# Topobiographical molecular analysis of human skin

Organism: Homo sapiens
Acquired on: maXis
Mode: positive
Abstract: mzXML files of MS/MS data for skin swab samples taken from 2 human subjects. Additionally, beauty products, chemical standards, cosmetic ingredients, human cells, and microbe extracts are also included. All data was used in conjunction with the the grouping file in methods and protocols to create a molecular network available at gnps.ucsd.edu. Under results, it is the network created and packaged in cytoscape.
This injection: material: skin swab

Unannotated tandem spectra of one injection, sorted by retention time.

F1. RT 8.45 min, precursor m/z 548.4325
115.111	15
117.090	11
173.152	27
175.131	5
231.193	12
233.173	7
243.173	5
269.718	14
272.194	8
272.696	4
298.738	9
301.215	3
327.759	6
356.781	5
539.913	61
540.414	46
540.915	19
541.419	4
542.392	24
542.890	9
543.391	6
548.425	100

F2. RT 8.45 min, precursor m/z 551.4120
115.111	22
173.152	42
214.154	12
231.194	28
233.177	9
243.176	11
269.720	8
272.195	11
298.736	10
301.214	12
347.278	9
539.911	60
540.415	72
540.913	26
541.416	9
542.389	45
542.891	24
543.390	10
548.425	59
548.928	63
549.427	30
551.404	100

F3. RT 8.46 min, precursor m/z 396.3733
95.086	27
111.116	30
119.084	49
131.086	42
133.097	73
134.101	28
145.100	100
146.110	27
147.116	44
159.114	59
160.118	28
165.169	30
188.155	28
190.941	27
196.121	28
200.872	33
233.228	40
241.194	59
255.211	30
316.309	28
329.311	35
394.298	58

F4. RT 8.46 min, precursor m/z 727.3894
145.101	6
175.131	8
233.172	8
235.168	6
244.166	7
273.181	6
285.249	6
288.877	6
302.205	6
311.292	11
317.173	6
337.103	100
338.106	23
388.246	6
435.229	6
447.804	6
455.332	6
553.883	6
598.954	6
724.537	7
724.957	6
725.008	6

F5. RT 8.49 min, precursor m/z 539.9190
115.111	37
117.091	14
173.153	92
175.130	15
203.160	8
214.154	27
231.194	31
232.197	8
233.174	20
241.200	10
243.175	13
269.718	41
270.219	16
272.196	14
289.235	14
298.739	20
299.239	7
301.218	8
347.277	16
356.779	9
405.316	10
539.913	100

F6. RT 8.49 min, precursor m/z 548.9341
115.111	20
117.090	15
173.152	43
175.132	5
214.153	6
231.194	15
233.174	9
243.175	8
269.719	19
272.196	7
298.740	12
301.217	7
327.758	9
405.319	7
539.912	100
540.415	67
540.915	29
541.414	8
542.389	46
542.892	20
543.393	8
548.927	98

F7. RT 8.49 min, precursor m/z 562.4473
111.043	8
115.112	10
118.092	7
145.096	6
173.151	10
206.141	7
230.934	6
307.099	6
310.201	6
473.338	6
540.411	8
550.868	13
553.458	7
553.918	10
554.437	13
558.883	7
559.388	24
559.889	20
560.348	7
560.395	21
560.856	7
562.443	100

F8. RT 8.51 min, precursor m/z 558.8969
115.112	8
141.113	7
165.174	7
173.155	10
174.155	7
209.026	6
231.195	16
250.062	8
269.702	6
292.114	7
342.284	7
405.866	7
517.244	9
539.903	6
550.378	15
550.877	17
553.924	7
554.428	16
555.052	8
555.387	13
557.356	7
558.890	100

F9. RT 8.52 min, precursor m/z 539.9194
115.111	48
117.091	23
173.153	100
174.155	15
175.131	19
185.135	10
214.153	30
231.195	33
233.172	27
241.199	13
243.173	13
269.717	50
270.220	16
272.197	11
289.236	15
298.739	30
301.218	11
327.758	10
328.264	11
347.278	17
356.779	9
405.320	12

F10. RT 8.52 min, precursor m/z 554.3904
115.111	3
173.152	11
174.156	4
175.159	3
214.154	6
231.195	6
243.175	7
272.196	5
289.238	3
301.217	4
301.718	5
330.735	5
542.390	13
542.890	22
543.393	11
543.890	5
544.393	3
550.903	52
551.406	100
551.907	63
552.407	13
554.385	33

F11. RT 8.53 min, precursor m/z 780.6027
115.074	9
116.115	10
117.088	10
159.133	10
173.103	10
173.152	24
174.159	10
176.134	10
223.895	11
231.190	12
233.171	28
289.238	9
365.158	11
553.380	10
560.332	11
758.396	11
764.480	11
770.638	11
772.082	21
772.577	12
777.560	12
780.598	100

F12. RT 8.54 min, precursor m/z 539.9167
115.111	55
117.090	31
173.153	87
174.155	25
175.131	10
214.152	28
231.194	47
233.175	33
241.198	21
243.178	13
269.718	35
270.220	12
272.198	21
289.236	21
291.217	10
298.737	39
299.240	12
327.758	19
328.262	11
356.781	15
405.322	20
539.912	100

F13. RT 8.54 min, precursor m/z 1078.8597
115.110	53
117.089	54
118.092	31
132.048	28
173.152	100
175.131	50
186.093	35
230.916	31
231.190	85
232.203	31
251.201	31
289.238	47
291.210	32
311.231	31
347.280	31
348.288	38
366.116	29
460.920	32
862.922	36
1061.795	72
1073.177	32
1076.801	56

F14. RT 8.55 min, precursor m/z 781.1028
115.112	18
117.089	8
133.088	6
175.131	7
212.188	6
231.194	10
233.172	9
269.134	7
323.267	6
423.358	6
569.878	8
611.396	7
670.493	6
755.212	7
767.539	6
772.080	10
772.261	6
772.575	7
773.615	6
779.260	6
779.539	6
781.097	100

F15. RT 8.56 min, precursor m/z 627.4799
101.040	5
117.092	5
133.082	5
135.104	5
157.124	14
203.957	7
273.208	8
290.718	5
291.215	7
416.294	5
447.294	5
553.367	5
617.403	5
618.953	12
619.466	8
619.958	12
621.428	8
621.937	11
624.152	5
624.512	6
625.943	8
627.471	100

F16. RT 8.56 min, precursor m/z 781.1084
109.103	32
115.111	38
118.091	52
157.126	42
173.152	70
231.191	65
233.172	100
263.131	32
269.203	31
283.268	32
356.783	34
370.825	32
387.259	35
429.303	32
485.355	37
503.359	32
567.805	32
570.362	34
590.430	34
775.479	34
778.682	38
779.447	66

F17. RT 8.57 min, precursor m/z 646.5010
161.116	17
189.129	16
214.147	15
223.889	16
247.053	16
274.184	15
283.717	19
299.740	16
304.217	18
337.096	20
340.733	18
348.206	18
349.264	15
360.246	16
390.246	21
399.165	15
433.812	15
457.307	17
604.367	16
632.441	16
644.555	17
646.495	100

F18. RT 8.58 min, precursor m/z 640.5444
117.090	15
137.105	6
179.114	6
182.130	6
214.141	6
221.137	12
233.171	7
238.844	6
243.140	6
265.162	7
268.883	7
283.265	9
284.269	8
297.229	6
341.345	8
371.227	12
386.362	6
424.328	6
623.504	50
624.511	26
625.524	7
640.536	100

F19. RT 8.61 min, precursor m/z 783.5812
115.111	10
116.111	5
117.090	8
159.141	5
173.151	24
174.154	12
231.189	13
233.174	8
255.225	5
366.138	5
369.253	7
445.315	6
561.389	5
772.572	6
776.532	6
780.239	6
780.593	98
780.975	6
781.097	100
781.514	5
781.597	64
783.573	72

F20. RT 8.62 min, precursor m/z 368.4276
107.968	6
113.135	6
121.097	6
138.090	7
141.110	6
145.099	6
152.152	6
223.883	6
252.874	6
277.168	7
366.137	45
368.423	100

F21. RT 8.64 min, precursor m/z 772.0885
101.094	37
117.093	37
173.152	100
174.157	45
231.195	50
233.171	36
269.717	51
289.235	37
298.749	28
307.751	25
327.759	30
347.275	40
385.797	27
387.266	29
473.359	27
473.852	27
531.894	28
544.379	41
763.210	26
768.519	35
768.585	42
769.050	26

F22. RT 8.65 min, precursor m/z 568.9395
115.110	26
117.090	24
173.152	66
174.154	16
175.131	18
214.153	16
231.194	46
232.195	12
233.170	17
241.198	17
251.181	15
269.717	38
270.220	17
289.232	12
298.739	32
299.236	10
301.216	14
327.762	19
347.275	12
349.257	12
405.318	13
568.933	100

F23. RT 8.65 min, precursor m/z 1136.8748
107.966	5
115.109	6
117.090	7
173.155	6
231.200	3
240.037	4
283.261	4
289.239	3
300.057	4
456.295	4
463.342	4
486.771	3
489.354	4
555.325	4
750.356	4
752.580	4
893.594	4
959.672	4
1007.045	4
1119.816	2
1121.789	2
1136.860	100

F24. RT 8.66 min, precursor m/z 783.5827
99.081	3
115.076	3
115.112	11
117.090	8
173.153	16
174.156	5
175.131	5
185.135	4
231.192	8
233.173	4
283.265	3
289.235	3
429.283	3
772.083	3
772.566	4
773.085	4
780.592	90
781.013	3
781.094	100
781.596	48
781.854	3
783.573	79

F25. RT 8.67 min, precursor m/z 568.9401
115.110	36
117.090	26
173.152	100
174.154	17
175.130	17
185.133	13
214.156	15
231.194	41
232.196	11
233.173	31
243.173	17
269.717	46
270.219	17
272.195	13
289.236	17
291.215	11
298.737	35
299.236	13
309.222	10
327.759	18
347.277	12
405.317	21

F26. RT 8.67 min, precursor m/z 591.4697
115.108	23
134.105	23
170.892	23
231.192	32
280.175	24
289.232	29
365.032	24
365.136	24
571.911	33
579.897	42
580.405	32
580.892	36
582.948	100
583.448	65
583.667	28
584.458	28
587.913	96
588.412	54
588.512	27
588.910	68
589.401	57
589.918	39

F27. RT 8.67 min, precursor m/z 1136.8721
115.112	2
117.091	5
173.150	3
174.154	2
231.195	1
289.236	1
290.240	1
372.711	1
404.753	2
405.330	2
408.313	2
483.395	1
622.725	1
673.719	1
677.522	1
1013.590	2
1114.050	1
1119.849	1
1120.838	3
1121.850	2
1134.768	1
1136.859	100

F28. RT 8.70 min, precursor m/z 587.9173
173.151	14
231.196	10
251.167	9
272.194	8
300.987	8
309.207	8
553.430	14
567.503	9
568.955	8
569.433	9
579.398	17
579.892	31
580.386	14
580.761	9
582.952	25
583.451	11
584.419	11
584.910	11
585.406	10
585.449	10
586.106	10
587.911	100

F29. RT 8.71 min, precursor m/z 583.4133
115.112	5
117.090	5
173.152	14
214.153	15
231.193	6
233.175	4
243.174	6
272.195	13
289.237	4
301.216	7
330.236	9
330.739	3
429.279	3
543.390	3
571.410	12
571.914	24
572.413	9
572.914	5
579.924	83
580.426	100
580.927	70
581.428	27

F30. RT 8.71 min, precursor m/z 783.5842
115.111	15
117.090	8
173.153	12
174.156	7
175.131	7
231.193	6
233.173	7
289.233	3
299.241	3
356.779	3
365.134	3
369.258	4
371.233	3
540.410	3
772.081	6
772.577	5
773.100	3
775.539	3
780.091	3
780.593	100
781.095	100
781.595	67

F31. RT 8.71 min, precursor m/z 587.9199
115.115	63
117.098	29
158.129	27
173.119	33
173.152	48
233.174	37
280.181	27
330.239	26
330.741	26
516.884	26
541.395	27
545.378	29
568.936	39
579.401	100
579.898	96
580.399	53
581.764	26
582.942	63
583.448	42
584.417	33
584.915	40
586.095	45

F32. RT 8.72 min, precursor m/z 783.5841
115.074	2
115.111	6
116.115	2
117.090	12
173.152	15
174.155	3
175.132	3
185.136	3
231.196	5
233.174	4
369.259	2
429.276	3
772.082	4
772.594	4
780.593	72
781.096	100
781.192	3
781.597	40
783.573	62

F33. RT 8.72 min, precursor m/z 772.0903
115.110	58
117.092	47
173.152	100
175.134	71
231.194	89
233.173	41
241.203	40
249.200	43
270.721	31
289.234	38
298.738	71
299.255	54
327.760	73
328.260	37
347.275	38
368.252	34
385.808	33
394.799	38
475.355	31
538.437	36
686.441	33
770.540	52

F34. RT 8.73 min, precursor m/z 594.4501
171.135	18
173.153	10
195.098	7
219.033	8
227.170	9
227.198	25
231.196	10
233.181	9
283.733	8
316.723	8
485.408	8
543.382	9
571.414	8
582.951	15
583.452	13
583.964	15
584.451	10
591.461	75
591.901	11
591.962	100
592.353	8
592.468	45

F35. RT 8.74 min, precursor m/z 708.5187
251.044	11
310.888	8
327.078	27
329.304	8
337.103	8
365.136	44
366.135	22
383.138	66
384.148	22
439.201	61
440.206	26
495.266	52
496.270	16
497.263	10
582.400	11
582.901	9
607.389	14
625.120	9
663.453	100
664.463	38
665.462	15
708.510	81

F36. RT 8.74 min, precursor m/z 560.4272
115.075	12
115.111	53
116.111	15
117.091	23
173.152	100
174.166	18
175.131	52
176.134	15
231.195	23
232.193	30
233.174	39
234.175	21
262.192	11
275.219	13
289.234	17
291.218	25
349.254	40
407.303	21
465.340	17
483.363	10
523.385	12
550.427	13

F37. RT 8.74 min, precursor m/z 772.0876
115.112	24
117.091	18
173.152	41
231.195	20
233.176	9
269.718	20
272.699	9
283.258	8
289.234	14
298.737	14
299.246	8
301.211	9
327.763	9
347.279	12
356.786	10
357.289	10
359.259	7
385.806	13
405.323	8
414.822	9
732.116	8
772.082	100

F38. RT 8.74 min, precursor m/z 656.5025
103.073	8
158.129	9
206.141	7
264.183	7
283.181	10
283.265	8
331.247	7
338.232	8
431.240	7
433.303	8
469.305	7
538.924	8
540.897	7
610.935	9
621.997	7
647.970	16
648.493	8
650.461	9
652.961	7
653.962	12
654.462	9
656.495	100

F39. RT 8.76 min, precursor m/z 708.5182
251.047	8
307.110	6
327.078	20
328.084	15
365.135	41
365.260	7
366.141	15
383.139	57
384.143	14
439.202	57
440.206	12
441.211	5
495.265	37
496.267	19
497.275	5
583.408	5
607.388	14
663.453	100
664.457	45
665.468	11
706.514	5
708.511	78

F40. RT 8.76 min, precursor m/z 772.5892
115.110	19
117.090	27
173.152	53
174.156	9
175.133	9
231.193	36
233.171	11
269.718	12
289.237	11
298.739	12
327.760	12
328.752	11
330.235	12
347.284	13
356.783	10
366.284	11
385.801	23
405.322	10
414.823	10
769.600	10
770.423	9
772.582	100

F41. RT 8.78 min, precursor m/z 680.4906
115.073	8
227.198	11
283.262	10
301.225	11
307.112	10
327.075	44
328.081	8
338.107	8
365.133	21
383.140	56
384.143	28
385.143	8
439.203	55
440.206	17
495.264	42
496.261	8
607.381	14
663.451	100
664.452	35
665.453	12
666.467	8
677.468	10

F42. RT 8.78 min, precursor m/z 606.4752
115.109	80
173.155	47
176.135	46
190.120	32
233.170	43
243.103	28
272.202	64
290.247	28
309.298	32
356.787	28
435.363	31
519.038	28
524.483	28
556.830	32
563.323	36
597.952	100
598.451	93
599.447	28
600.441	42
603.421	38
603.770	27
604.438	32

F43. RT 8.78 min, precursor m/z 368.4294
141.110	27
175.958	17
251.150	19
350.238	17
366.139	100
366.192	20

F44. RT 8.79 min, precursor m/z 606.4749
115.109	7
117.091	3
173.153	19
231.196	5
255.158	3
269.722	5
283.265	3
298.734	3
327.758	6
365.132	5
501.888	3
509.991	3
567.042	3
597.951	32
598.456	10
598.955	5
599.455	4
599.952	5
600.923	4
604.400	4
604.434	4
606.467	100

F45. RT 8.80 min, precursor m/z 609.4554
117.091	10
131.106	6
173.151	11
233.174	12
243.177	9
269.716	15
289.238	7
298.732	15
441.295	7
456.337	6
480.361	7
538.360	7
597.952	25
598.455	22
598.957	14
600.427	7
600.932	7
601.434	8
606.463	66
606.967	100
607.469	47
609.448	58

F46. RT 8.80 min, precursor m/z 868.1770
115.110	41
117.089	60
173.152	100
174.159	31
199.181	25
228.204	19
231.194	37
233.170	45
283.263	23
365.148	20
372.238	28
425.355	20
430.282	19
465.342	34
594.834	20
675.448	26
707.737	19
786.041	28
787.053	26
865.570	23
866.457	27
866.656	20

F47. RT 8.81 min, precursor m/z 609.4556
115.112	10
117.090	7
173.153	18
175.131	7
231.194	14
233.174	9
289.234	8
291.217	6
299.235	6
301.216	7
429.285	6
597.953	23
598.454	26
598.956	15
599.458	12
599.954	5
600.427	10
600.930	11
606.465	76
606.968	79
607.470	46
609.447	100

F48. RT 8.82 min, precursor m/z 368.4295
107.964	14
141.108	13
163.075	14
171.147	14
197.974	14
254.955	12
303.129	13
366.138	100

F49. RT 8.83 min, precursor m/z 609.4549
115.111	10
117.090	6
173.153	20
174.155	7
231.195	7
243.175	5
269.717	8
272.194	7
289.234	4
298.740	6
327.761	5
597.953	31
598.456	23
598.953	12
599.461	5
600.430	13
600.936	7
601.434	5
606.469	89
606.970	77
607.470	47
609.447	100

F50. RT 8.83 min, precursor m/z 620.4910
101.058	8
117.089	8
173.153	20
181.082	8
185.153	9
195.025	8
231.200	10
255.160	9
269.708	7
299.237	9
334.898	7
349.252	10
381.288	8
502.039	9
597.966	7
609.936	7
611.970	15
616.941	11
617.284	9
617.915	10
618.435	11
620.482	100

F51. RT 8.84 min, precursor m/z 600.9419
115.112	56
117.090	47
173.152	72
174.159	14
214.154	24
231.190	45
233.172	41
241.202	14
269.720	34
270.218	15
272.195	28
272.699	19
289.231	19
298.737	39
301.212	23
327.756	21
330.739	14
357.276	14
397.791	15
597.954	81
598.452	100
598.959	53

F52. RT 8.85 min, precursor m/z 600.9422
115.110	30
117.089	28
173.152	100
174.153	18
175.133	16
185.132	12
214.155	22
231.194	34
232.196	12
233.175	25
243.176	12
269.719	43
272.195	21
289.236	20
298.742	14
301.215	11
328.263	12
347.278	11
597.955	68
598.247	11
598.456	87
598.956	47

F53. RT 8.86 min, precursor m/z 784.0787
115.111	31
116.114	4
117.090	17
118.094	5
157.119	4
173.152	37
174.156	7
175.132	13
231.193	17
233.173	15
255.153	6
365.137	14
387.270	5
429.283	10
679.450	4
772.070	5
772.578	5
780.593	79
781.096	100
781.598	81
782.096	39
784.072	66

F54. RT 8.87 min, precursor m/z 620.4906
115.110	4
173.152	9
174.158	3
231.189	2
241.197	2
352.262	2
365.140	2
597.951	3
598.462	4
598.941	2
608.413	2
608.923	2
611.971	8
612.473	4
612.969	5
616.933	7
617.434	14
617.793	2
617.930	16
618.244	2
618.439	5
620.484	100

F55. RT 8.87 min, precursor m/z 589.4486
115.075	16
115.111	32
116.077	10
117.091	34
173.152	100
174.158	19
175.131	30
231.194	31
232.195	9
233.172	66
234.175	13
290.235	11
291.217	25
349.253	24
407.296	15
523.384	10
524.393	16
580.770	13
586.768	11
586.925	15
587.419	21
587.745	11

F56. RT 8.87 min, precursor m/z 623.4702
115.111	5
173.151	11
231.190	5
233.175	6
269.711	4
351.292	4
597.964	6
598.462	4
598.943	5
611.972	7
612.467	10
612.970	6
614.473	4
615.987	4
619.914	5
620.417	7
620.484	100
620.772	5
620.908	4
620.984	91
621.484	57
623.462	52

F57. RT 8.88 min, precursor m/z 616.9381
117.090	11
173.151	23
175.136	8
189.148	7
217.096	7
231.197	11
281.174	7
311.221	7
365.112	7
411.364	10
481.371	10
521.410	7
598.446	7
608.425	25
608.916	10
609.417	8
611.973	24
612.927	9
613.939	16
614.000	7
616.932	100

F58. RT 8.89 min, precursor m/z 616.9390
115.109	7
117.091	7
173.153	17
222.131	5
231.191	9
252.176	5
309.204	9
338.118	5
367.247	5
597.955	11
608.920	16
611.121	6
611.967	13
612.472	13
612.916	11
613.434	14
613.987	6
616.931	100

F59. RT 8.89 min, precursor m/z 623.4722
117.091	9
173.152	16
231.193	6
233.173	7
269.716	7
597.946	6
598.464	5
598.950	6
611.969	14
612.470	16
617.472	6
618.157	6
619.371	5
619.852	6
619.914	18
620.414	10
620.482	100
620.924	8
620.984	97
621.407	7
621.484	70
623.463	43

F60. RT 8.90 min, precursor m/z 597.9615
115.111	32
117.089	15
173.153	86
174.156	9
175.132	12
214.154	13
231.195	32
232.198	7
233.174	24
243.174	10
269.719	31
270.219	13
272.196	15
289.237	13
291.215	7
298.739	27
299.240	14
327.760	17
347.276	8
356.781	7
405.317	8
597.953	100

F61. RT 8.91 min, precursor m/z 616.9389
115.112	6
117.090	10
128.961	4
173.153	10
175.130	6
231.194	8
309.205	8
337.097	5
347.134	6
349.773	4
597.951	7
598.443	6
608.417	6
608.917	5
611.971	13
612.466	10
612.929	4
612.978	4
613.426	13
613.933	6
614.464	6
616.932	100

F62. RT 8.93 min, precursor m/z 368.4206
198.983	7
215.062	7
221.160	10
226.245	6
302.825	6
309.050	6
365.143	7
366.134	48
368.423	100

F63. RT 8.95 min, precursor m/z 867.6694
101.058	23
115.110	38
116.113	24
116.907	29
117.090	43
137.103	27
173.153	100
174.157	38
175.131	69
214.147	24
216.180	29
231.193	55
234.178	29
284.283	27
291.220	36
540.300	23
783.573	41
785.550	40
864.406	26
865.651	24
865.721	23
866.090	23
